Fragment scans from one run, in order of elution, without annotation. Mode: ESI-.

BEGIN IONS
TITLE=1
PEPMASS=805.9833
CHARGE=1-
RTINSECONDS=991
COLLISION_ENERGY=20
61.9860 59
112.9858 66
122.1419 62
141.0149 86
143.9914 63
184.9171 46
209.0653 54
215.1009 42
284.2699 42
347.0070 74
351.0468 42
485.4761 54
509.4835 65
510.6025 68
512.1957 66
543.9584 70
642.9179 70
748.7589 64
756.6528 52
782.5746 43
789.5992 46
805.9833 999
END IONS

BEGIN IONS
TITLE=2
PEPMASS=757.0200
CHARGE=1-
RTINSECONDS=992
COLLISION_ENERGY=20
43.0212 89
61.9866 73
141.0143 173
344.8315 59
347.0096 999
349.7861 59
387.2168 66
388.9970 71
428.9901 116
429.0150 401
465.5254 59
473.3927 81
511.0149 241
512.0153 128
513.9828 103
593.0114 150
593.1823 52
647.7090 61
664.0959 50
674.9919 74
720.6815 65
731.8818 87
END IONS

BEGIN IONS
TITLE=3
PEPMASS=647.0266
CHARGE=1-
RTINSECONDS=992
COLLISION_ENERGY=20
61.9861 104
141.0152 192
177.9779 90
201.0737 195
223.0071 169
233.0012 149
265.0076 190
319.0149 999
347.0120 386
347.0424 232
358.9902 86
374.6765 78
396.9324 100
400.9162 109
401.0197 192
401.2235 171
430.9605 103
464.7235 84
483.0213 100
521.1833 108
614.8871 87
631.8965 93
END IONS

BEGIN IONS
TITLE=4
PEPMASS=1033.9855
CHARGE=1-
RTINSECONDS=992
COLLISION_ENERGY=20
68.9967 140
112.9852 999
1033.9780 58
END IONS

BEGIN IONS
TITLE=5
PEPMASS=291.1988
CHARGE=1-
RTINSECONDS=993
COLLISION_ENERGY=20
61.9865 73
79.9570 470
112.0249 57
125.9311 20
126.8624 40
127.9334 41
134.9993 68
141.1276 45
166.8453 20
193.2380 66
252.0259 21
279.6885 30
291.1983 999
END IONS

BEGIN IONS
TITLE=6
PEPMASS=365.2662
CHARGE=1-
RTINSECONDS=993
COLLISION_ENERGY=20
59.0133 102
118.9694 131
200.9527 199
247.1727 45
251.8825 41
283.2646 999
284.2641 43
END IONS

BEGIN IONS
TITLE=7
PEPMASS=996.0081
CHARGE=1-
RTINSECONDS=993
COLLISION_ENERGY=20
141.0168 235
143.9890 221
236.0371 111
261.3060 74
340.2083 92
357.9305 422
379.9281 248
469.9446 489
481.9682 106
503.9685 82
527.6230 82
581.9575 999
603.9598 349
647.0638 100
693.9728 232
705.9822 114
709.1606 107
789.9899 133
805.9814 445
827.9908 97
876.1478 74
909.0048 91
END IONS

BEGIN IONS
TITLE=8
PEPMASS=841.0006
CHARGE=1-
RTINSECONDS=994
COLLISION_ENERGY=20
74.9360 98
143.9880 135
225.2808 130
306.9943 147
317.0237 119
388.9901 137
391.2012 92
408.7472 127
430.9834 245
471.0013 262
512.9898 566
513.0180 112
548.9870 99
554.9550 98
562.9584 107
594.9916 999
595.7668 116
676.9969 850
678.0372 94
715.0304 108
758.9997 421
818.2409 102
END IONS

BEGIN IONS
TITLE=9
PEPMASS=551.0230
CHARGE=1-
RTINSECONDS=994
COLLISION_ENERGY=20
141.0164 999
183.0023 72
223.0187 278
265.0079 90
305.0027 114
305.0227 65
305.2175 65
347.0103 59
387.0092 68
391.3179 48
END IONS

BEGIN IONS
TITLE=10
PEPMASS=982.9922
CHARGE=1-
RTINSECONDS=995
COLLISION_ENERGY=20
61.9882 999
141.0140 184
145.0950 119
223.0175 93
269.9825 49
343.3880 80
486.2807 63
610.9855 57
614.8558 67
656.9660 59
670.3852 49
677.0383 134
687.2888 64
737.3633 57
806.9861 151
807.9903 309
808.9932 400
818.8365 95
851.0775 87
895.0178 52
953.8843 70
982.9853 303
END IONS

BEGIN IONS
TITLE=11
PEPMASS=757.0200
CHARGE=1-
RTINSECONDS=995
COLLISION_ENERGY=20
61.9887 102
141.0137 128
183.0053 137
265.0089 215
306.9941 195
328.7686 118
347.0111 999
372.4536 134
428.9923 476
429.0148 241
470.9997 148
510.9964 420
511.0480 179
512.0140 119
517.0121 105
593.0211 304
593.4108 91
643.0743 134
661.7577 97
674.9907 208
675.0257 127
693.5526 106
END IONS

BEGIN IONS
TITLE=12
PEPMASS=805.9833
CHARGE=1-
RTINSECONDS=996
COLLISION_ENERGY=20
53.9685 115
59.0156 69
143.0184 81
245.2915 56
255.9427 49
283.2632 59
288.9879 40
336.7217 51
358.9640 45
362.2862 45
371.8110 39
377.9799 45
396.2918 38
416.9658 93
500.9569 47
543.9615 44
559.0319 41
602.9323 40
680.9921 67
692.8721 48
785.9811 90
805.9852 999
END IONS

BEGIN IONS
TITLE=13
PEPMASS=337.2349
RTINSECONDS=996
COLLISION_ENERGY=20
59.0137 190
96.9580 62
173.0064 79
185.9653 75
216.2049 103
255.2316 999
256.2360 67
277.0861 41
285.9423 42
293.0907 56
293.8229 49
313.2607 59
317.1970 64
END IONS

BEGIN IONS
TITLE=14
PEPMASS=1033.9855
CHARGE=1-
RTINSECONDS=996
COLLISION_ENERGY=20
68.9949 129
112.9855 999
END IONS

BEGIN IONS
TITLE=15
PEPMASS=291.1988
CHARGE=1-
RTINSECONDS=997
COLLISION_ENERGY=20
59.0139 114
61.9883 68
79.9574 636
80.1122 30
92.0403 59
139.0522 46
141.0178 32
162.8929 42
165.1266 44
177.0533 36
184.9526 83
264.7326 26
280.7656 30
291.1996 999
END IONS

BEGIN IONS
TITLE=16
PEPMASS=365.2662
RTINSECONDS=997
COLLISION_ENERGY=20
59.0139 347
96.9583 95
109.9441 56
115.0862 62
116.9728 108
118.9731 84
127.9527 131
141.0137 138
143.9879 62
156.9644 72
200.9459 414
221.1534 90
283.1841 80
283.2638 999
295.8636 110
348.3710 50
360.8363 70
END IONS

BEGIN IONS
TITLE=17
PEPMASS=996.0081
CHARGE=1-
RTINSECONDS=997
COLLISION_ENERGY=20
116.9727 93
141.0138 191
151.0195 306
341.9343 115
357.9289 658
365.7841 174
379.9333 290
469.9434 999
481.9616 242
503.9641 197
581.9555 999
588.8826 82
593.9786 156
603.9606 703
604.9545 94
693.9675 432
715.9992 81
789.9734 159
805.9806 475
827.9786 87
894.9891 93
922.9200 272
END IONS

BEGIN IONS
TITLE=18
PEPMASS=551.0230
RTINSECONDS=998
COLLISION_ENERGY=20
141.0167 999
141.0550 47
181.0091 60
183.0061 209
189.0632 61
223.0204 106
225.8654 73
265.0089 118
304.9990 201
305.0193 297
305.8933 43
322.2254 53
347.0103 75
347.0436 63
386.9434 107
386.9998 42
402.9578 56
END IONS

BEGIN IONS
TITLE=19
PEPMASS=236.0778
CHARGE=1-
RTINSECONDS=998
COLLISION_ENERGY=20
48.9755 999
65.9940 179
73.0796 116
79.9408 493
132.0487 334
143.9754 145
202.9507 50
END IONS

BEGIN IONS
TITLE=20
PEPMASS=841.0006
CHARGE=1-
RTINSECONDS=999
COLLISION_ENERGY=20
61.9888 93
141.0173 180
164.7967 67
184.9763 120
187.1355 74
220.1004 78
260.9021 93
277.8038 65
324.6609 68
347.0103 100
408.9302 94
430.9875 214
480.8018 67
512.9893 659
513.9904 167
540.9077 106
553.0020 208
594.9929 473
595.9958 80
676.9918 999
677.9940 104
758.9988 419
END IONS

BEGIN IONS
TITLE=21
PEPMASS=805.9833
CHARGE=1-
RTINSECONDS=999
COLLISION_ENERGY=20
116.9726 49
141.0137 34
143.9886 28
147.0353 20
246.8395 31
247.1526 60
284.2701 30
325.1858 79
356.8800 25
407.2661 25
446.2799 18
458.9809 28
478.0650 41
543.2619 21
543.3105 33
544.9886 25
554.3944 18
602.2314 59
643.3171 19
723.8945 32
756.9018 52
805.9843 999
END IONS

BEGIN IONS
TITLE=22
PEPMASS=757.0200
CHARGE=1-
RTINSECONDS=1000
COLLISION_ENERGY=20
61.9887 126
73.9257 115
146.9638 86
160.8509 108
181.0136 94
183.0017 127
223.0225 164
251.0296 92
306.9467 85
306.9931 240
347.0115 999
349.2148 84
373.0050 150
388.9969 82
429.0137 749
430.0525 117
511.0158 647
521.9072 89
551.0247 105
593.0168 275
634.9934 158
675.0011 105
END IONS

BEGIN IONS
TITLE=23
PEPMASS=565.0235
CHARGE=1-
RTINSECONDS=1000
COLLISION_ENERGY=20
83.0504 108
141.0147 282
158.0858 61
183.0050 296
194.9565 74
237.0087 265
269.0817 101
280.0441 62
296.9286 83
319.0160 999
319.0498 149
319.0750 271
319.2303 97
347.0110 270
358.3127 78
387.9150 65
420.8208 80
428.8715 68
461.1501 68
491.7675 94
529.9241 103
536.9146 97
END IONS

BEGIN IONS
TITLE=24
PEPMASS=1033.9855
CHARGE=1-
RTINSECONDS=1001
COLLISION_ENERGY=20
112.9855 999
END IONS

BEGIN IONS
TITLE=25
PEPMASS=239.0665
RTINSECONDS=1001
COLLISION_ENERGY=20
59.0131 287
75.0323 173
106.0070 119
150.0542 85
153.9760 89
195.1363 107
207.0404 249
239.0647 999
END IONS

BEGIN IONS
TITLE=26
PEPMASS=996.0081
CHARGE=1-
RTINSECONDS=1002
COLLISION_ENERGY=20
59.0132 186
90.9998 176
92.9962 100
141.0157 166
151.0146 359
357.9302 398
376.9876 135
379.9294 266
469.9438 742
565.9571 100
581.9580 999
593.9619 109
603.9570 806
635.0056 108
651.1721 112
693.8136 114
693.9724 679
737.9592 100
805.9811 362
827.9912 131
876.9812 102
908.9971 118
END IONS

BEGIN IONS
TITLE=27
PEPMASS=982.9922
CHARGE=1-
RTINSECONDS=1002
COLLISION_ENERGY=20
59.0131 110
61.9886 999
119.9302 77
141.0154 158
142.0207 177
207.2105 79
314.7305 98
417.1998 75
573.1778 86
584.1446 79
664.3965 82
797.0157 69
806.9810 163
807.9904 146
808.9941 608
835.5677 127
859.3807 71
863.6544 82
900.9355 98
902.6678 101
967.1637 96
982.9944 201
END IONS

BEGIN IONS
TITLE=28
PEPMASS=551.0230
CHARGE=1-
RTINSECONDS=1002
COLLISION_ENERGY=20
131.0332 50
141.0158 999
183.0047 149
223.0189 210
265.0081 69
265.0500 47
305.0013 168
305.0225 176
305.0551 42
347.0113 107
387.0056 77
END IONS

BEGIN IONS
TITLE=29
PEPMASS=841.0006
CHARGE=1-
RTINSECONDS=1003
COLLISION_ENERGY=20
48.9399 121
141.0145 106
268.7230 196
280.9555 112
301.0686 72
307.0009 130
362.7399 72
388.9904 115
394.8933 99
404.7805 85
430.9863 449
431.9859 143
470.9998 187
472.0036 69
485.2314 99
512.9905 653
594.9913 818
676.9940 999
713.8975 132
758.9979 269
759.9930 77
797.0488 87
END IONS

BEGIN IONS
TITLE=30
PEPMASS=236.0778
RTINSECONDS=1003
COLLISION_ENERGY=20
47.0475 160
48.9743 935
57.9739 67
63.9632 408
79.9381 137
79.9568 150
111.0813 98
114.0363 360
116.0538 101
132.0496 999
144.9862 200
END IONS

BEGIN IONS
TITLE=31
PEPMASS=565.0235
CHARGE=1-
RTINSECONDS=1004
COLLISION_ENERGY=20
83.0119 204
124.8742 112
141.0159 499
145.1091 105
183.0054 142
223.0229 221
237.0129 440
238.0230 91
265.0052 495
275.6938 119
277.0322 82
317.6715 103
319.0149 999
347.0103 357
347.1527 93
384.9448 208
399.0886 127
401.0208 215
401.0550 157
451.0791 96
474.6572 100
520.2267 206
END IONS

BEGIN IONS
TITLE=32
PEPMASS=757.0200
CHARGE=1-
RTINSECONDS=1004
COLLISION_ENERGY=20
59.0131 54
156.9950 61
265.0083 118
276.8491 76
283.2635 57
304.8165 86
347.0108 999
387.0090 102
388.9987 70
389.4359 54
392.0041 66
428.9929 314
429.0106 273
429.0514 54
471.0002 54
511.0158 674
553.0087 99
581.9554 109
592.9905 90
593.0143 114
638.4921 59
675.0508 50
END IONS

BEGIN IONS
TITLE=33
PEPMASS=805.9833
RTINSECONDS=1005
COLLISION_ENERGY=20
79.9413 33
110.8537 39
118.9673 43
132.9499 66
141.0179 53
171.8521 40
195.0256 55
243.2281 30
267.0162 37
291.3150 39
405.0114 50
560.7992 35
568.3376 42
587.2565 34
598.4856 53
609.7242 42
691.6510 55
729.7596 34
746.7357 50
785.9725 39
802.6700 37
805.9832 999
END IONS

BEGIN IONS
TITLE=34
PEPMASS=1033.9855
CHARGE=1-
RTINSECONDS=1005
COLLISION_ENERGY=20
68.9957 73
112.9852 999
1033.9863 56
END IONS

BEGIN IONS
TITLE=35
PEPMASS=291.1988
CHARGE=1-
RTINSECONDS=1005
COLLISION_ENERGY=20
59.0132 105
61.9888 33
79.9573 411
80.9667 62
83.0119 65
128.0157 49
141.0178 40
165.0513 37
220.1481 86
249.2151 46
277.9139 20
291.1982 999
END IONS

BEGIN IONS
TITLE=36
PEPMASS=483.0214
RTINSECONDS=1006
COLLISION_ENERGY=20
59.0124 256
60.0166 159
61.0625 154
61.9883 636
74.0241 325
141.0154 999
141.0549 98
143.9921 84
178.9947 85
183.0032 331
194.9520 235
223.0229 127
237.0099 232
265.0093 282
284.2586 93
319.0158 356
319.2365 220
332.0660 105
380.9174 117
422.2977 348
423.2951 265
429.7712 91
END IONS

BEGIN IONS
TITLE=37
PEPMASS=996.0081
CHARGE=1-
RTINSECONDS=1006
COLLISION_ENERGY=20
63.0852 104
118.9656 124
141.0137 92
143.9913 104
195.0248 98
245.9183 157
254.8751 165
305.2137 109
341.9288 93
354.1942 140
357.9309 473
379.9292 138
469.9450 695
481.9639 193
581.9560 999
603.9606 384
693.9745 191
706.0180 113
788.3696 104
805.9840 723
806.9791 88
892.9752 85
END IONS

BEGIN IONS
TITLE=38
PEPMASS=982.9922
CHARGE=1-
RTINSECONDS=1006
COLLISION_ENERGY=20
61.9881 999
86.0566 43
141.9436 42
290.8286 41
309.0250 54
806.9873 67
807.9954 83
808.9916 324
813.0103 48
902.0195 49
903.7633 51
982.9922 156
END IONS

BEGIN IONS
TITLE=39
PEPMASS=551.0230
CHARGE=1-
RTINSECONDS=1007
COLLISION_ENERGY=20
59.0154 55
141.0158 999
183.0056 137
223.0178 250
265.0085 112
265.0270 63
304.9949 150
305.0187 110
342.2943 48
387.0049 44
END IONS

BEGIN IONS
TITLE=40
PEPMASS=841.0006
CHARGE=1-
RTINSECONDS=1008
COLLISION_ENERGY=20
61.0023 123
141.0153 248
183.0027 176
289.9995 98
347.0097 173
349.0200 154
356.9786 109
430.9891 539
431.0225 171
449.3539 145
471.0017 291
512.9915 504
524.9919 176
594.9912 854
595.0305 180
617.0050 110
635.0110 168
676.9951 999
695.0547 123
715.0306 110
748.8546 217
758.9988 236
END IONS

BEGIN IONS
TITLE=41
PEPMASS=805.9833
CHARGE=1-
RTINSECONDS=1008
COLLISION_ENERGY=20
213.0495 48
283.2399 45
339.0875 62
388.4764 52
411.0873 36
423.0130 110
424.8939 35
453.3257 68
471.4150 63
483.1361 34
503.9483 42
512.4262 85
523.9574 76
524.2104 61
543.9589 47
640.3549 59
668.5892 41
693.9667 50
707.8243 65
738.6858 32
785.9728 127
805.9865 999
END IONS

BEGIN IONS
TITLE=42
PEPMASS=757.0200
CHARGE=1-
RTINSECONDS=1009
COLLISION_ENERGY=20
61.9888 103
141.0158 547
178.1989 104
183.0063 184
218.0379 95
265.0081 320
307.0004 109
347.0086 999
388.9901 113
429.0126 483
432.4636 116
433.3301 121
472.0025 172
510.9932 303
511.0164 921
511.9913 110
512.0227 97
541.5622 86
593.0018 378
608.4974 94
696.9611 97
732.4183 150
END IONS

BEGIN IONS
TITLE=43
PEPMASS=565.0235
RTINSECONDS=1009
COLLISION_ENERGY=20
113.0228 256
141.0150 294
183.0018 689
223.0188 733
237.0101 133
255.2911 104
260.7506 159
265.0069 918
270.2168 117
305.0004 105
318.9438 137
319.0140 999
319.0501 123
319.1494 244
347.0103 520
387.0258 241
401.0207 110
412.4010 227
451.0052 194
467.1245 126
483.1743 176
559.6967 156
END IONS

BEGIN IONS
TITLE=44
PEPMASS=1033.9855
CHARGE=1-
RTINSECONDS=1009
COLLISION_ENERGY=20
68.9962 50
112.9853 999
1033.9863 55
END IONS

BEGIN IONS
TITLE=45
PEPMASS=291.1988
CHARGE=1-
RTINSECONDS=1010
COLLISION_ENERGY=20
43.9310 31
61.9888 54
79.9572 381
99.0080 60
127.0007 27
127.8785 21
137.9970 43
180.9570 33
207.7861 19
247.1681 97
291.1980 999
END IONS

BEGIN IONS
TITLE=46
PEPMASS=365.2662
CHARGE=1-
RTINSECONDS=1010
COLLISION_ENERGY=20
59.0137 374
61.9891 141
101.0004 121
118.9660 105
141.0137 42
200.9531 213
283.2638 999
307.2154 40
321.2763 92
END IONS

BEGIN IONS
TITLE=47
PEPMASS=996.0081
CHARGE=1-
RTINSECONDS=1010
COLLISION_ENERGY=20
50.9857 127
151.0162 172
267.3228 116
273.3401 126
296.8028 115
357.9293 366
367.4476 126
369.9434 145
456.3865 124
469.9442 637
581.9211 139
581.9564 999
593.9787 226
603.9578 738
604.9596 198
693.9662 384
705.9913 169
727.9874 183
789.9897 191
805.9847 612
889.9750 114
957.9997 114
END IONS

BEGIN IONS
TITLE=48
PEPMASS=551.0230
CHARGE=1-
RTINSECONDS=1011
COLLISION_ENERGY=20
141.0161 999
183.0054 83
223.0195 481
223.0557 89
265.0096 92
305.0194 116
347.0085 176
383.3102 58
386.9408 51
END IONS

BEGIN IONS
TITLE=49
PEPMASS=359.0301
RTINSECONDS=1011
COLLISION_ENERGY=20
59.0135 356
113.0204 241
141.0159 999
141.0516 200
182.9589 65
194.9326 115
229.9789 58
243.0546 141
277.1835 228
335.3607 44
END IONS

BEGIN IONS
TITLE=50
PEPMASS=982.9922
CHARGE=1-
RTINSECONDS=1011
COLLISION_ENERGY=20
61.9887 999
141.0183 136
162.9200 89
204.8561 57
208.0517 44
223.0125 45
304.1817 54
337.2279 58
431.9281 66
440.5358 109
676.6538 71
699.4802 50
728.2692 53
746.9758 44
805.9908 90
806.9283 72
806.9879 182
807.9867 127
808.9935 329
945.9695 41
END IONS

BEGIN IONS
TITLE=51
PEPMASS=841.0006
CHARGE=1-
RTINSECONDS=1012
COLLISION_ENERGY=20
61.9885 351
141.0153 179
147.0607 150
183.0014 219
305.0190 309
306.9953 494
357.0180 163
401.0767 163
430.9843 303
500.5917 156
512.8987 154
512.9906 887
549.0035 232
594.9914 527
595.0366 171
635.0105 298
676.9941 999
724.6617 166
758.9702 175
758.9992 386
833.3997 160
840.9926 186
END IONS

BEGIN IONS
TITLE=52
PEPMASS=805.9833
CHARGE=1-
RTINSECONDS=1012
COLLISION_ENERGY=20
59.0157 51
83.9103 32
116.9704 35
319.0938 38
345.2260 49
362.9723 31
423.3910 32
434.7857 72
479.3477 63
552.9760 32
559.9189 33
561.0954 51
602.1454 35
621.0729 78
642.9978 45
676.2922 37
723.5863 44
724.9798 43
746.7355 44
748.4269 84
752.8857 53
805.9830 999
END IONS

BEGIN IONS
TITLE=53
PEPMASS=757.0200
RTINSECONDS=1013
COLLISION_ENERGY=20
59.0125 203
61.9887 211
141.0137 77
164.9574 91
186.1788 189
265.0103 152
305.0005 106
347.0114 999
347.2240 83
380.9858 92
387.2172 91
424.9613 124
429.0109 678
454.9993 108
471.0001 82
475.3086 93
511.0088 450
511.0564 89
512.0117 118
592.9929 166
593.0643 80
737.0266 75
END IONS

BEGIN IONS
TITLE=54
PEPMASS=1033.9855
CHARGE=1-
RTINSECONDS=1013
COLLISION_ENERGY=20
68.9958 65
112.9853 999
END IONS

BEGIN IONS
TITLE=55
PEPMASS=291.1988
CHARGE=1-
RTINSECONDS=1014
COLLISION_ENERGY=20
42.0332 40
59.0134 154
59.9807 33
76.1076 42
79.9566 340
101.0030 23
121.0304 93
128.8782 41
136.0892 36
150.1104 33
153.0281 35
209.0804 64
220.9054 29
291.1987 999
END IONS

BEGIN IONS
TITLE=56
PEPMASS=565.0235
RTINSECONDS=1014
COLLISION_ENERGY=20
59.0142 57
141.0167 833
155.0078 118
183.0049 292
227.7548 60
237.0096 205
265.0082 296
277.0109 115
278.9721 71
283.2644 138
306.8360 60
319.0151 999
319.0503 155
319.2545 64
320.1255 60
347.0087 179
347.0470 58
384.9708 156
398.6533 91
404.1220 80
460.8887 123
483.0215 58
END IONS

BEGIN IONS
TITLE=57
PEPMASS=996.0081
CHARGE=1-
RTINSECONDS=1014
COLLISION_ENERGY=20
70.9945 118
142.0180 117
302.2639 113
342.2237 91
347.0491 97
357.9308 547
379.9283 315
469.9449 565
470.9547 120
581.9577 980
593.9775 108
603.9561 999
655.1776 224
693.9675 602
705.9904 201
789.9835 134
790.9771 144
805.9446 124
805.9825 493
825.3233 113
905.0526 113
908.9965 210
END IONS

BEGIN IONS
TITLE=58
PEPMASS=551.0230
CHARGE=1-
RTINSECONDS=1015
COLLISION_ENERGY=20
59.0145 138
141.0165 999
183.0060 94
211.9037 56
223.0185 248
224.0207 54
265.0058 153
305.0198 92
306.0027 49
331.3066 42
347.0048 104
387.0024 41
387.0319 79
469.1619 41
END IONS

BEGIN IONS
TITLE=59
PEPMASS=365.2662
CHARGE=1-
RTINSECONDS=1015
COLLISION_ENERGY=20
59.0133 851
63.0331 310
70.0111 151
118.9699 412
146.9637 69
154.1435 173
200.9496 260
200.9803 201
258.0750 77
283.2641 999
284.2697 190
297.2399 130
302.3058 52
365.2654 281
END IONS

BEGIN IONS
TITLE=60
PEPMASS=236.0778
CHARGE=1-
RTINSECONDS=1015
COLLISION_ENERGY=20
48.9746 560
57.9766 258
64.0967 114
68.0508 323
72.0082 130
79.9414 276
79.9541 216
96.0435 172
103.8907 120
114.0399 472
117.0180 163
132.0460 999
177.0916 540
214.9345 167
218.9832 130
224.8085 218
END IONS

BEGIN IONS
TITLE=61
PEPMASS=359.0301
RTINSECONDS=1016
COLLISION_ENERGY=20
59.0134 999
83.0118 149
88.9763 190
113.0212 313
133.0657 92
140.1031 80
141.0170 504
195.0246 151
243.1410 101
251.1384 59
277.1806 303
295.1824 123
327.2707 68
342.9568 46
END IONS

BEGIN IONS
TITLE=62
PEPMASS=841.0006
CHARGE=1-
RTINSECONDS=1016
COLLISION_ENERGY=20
59.0130 180
141.0146 180
143.9914 209
216.8781 107
307.0004 230
317.1169 121
319.8094 117
353.6638 119
430.9822 184
509.7135 109
512.9872 852
553.0001 130
553.0408 195
594.9899 999
595.0229 377
607.0408 108
622.9834 120
635.0015 151
676.9960 927
678.0011 371
758.9951 244
820.8566 133
END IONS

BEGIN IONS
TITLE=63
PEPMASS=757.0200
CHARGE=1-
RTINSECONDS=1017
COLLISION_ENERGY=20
118.9694 201
141.0137 150
223.0182 203
265.0065 486
283.2642 203
304.9975 139
306.9984 171
347.0102 999
347.0429 293
428.9878 331
429.0130 376
445.3995 152
476.3326 160
502.3736 156
510.9872 320
511.0184 671
552.8959 220
553.0070 225
593.0112 218
653.0889 137
670.4578 144
696.6770 151
END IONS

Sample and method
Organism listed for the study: Mesocricetus auratus
Instrument: Agilent 6545 QTOF
This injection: chromatography: Reversed phase; Agilent InfinityLab Poroshell 120 EC-C18 (100 x 3mm,2.7um); material: Brain
Data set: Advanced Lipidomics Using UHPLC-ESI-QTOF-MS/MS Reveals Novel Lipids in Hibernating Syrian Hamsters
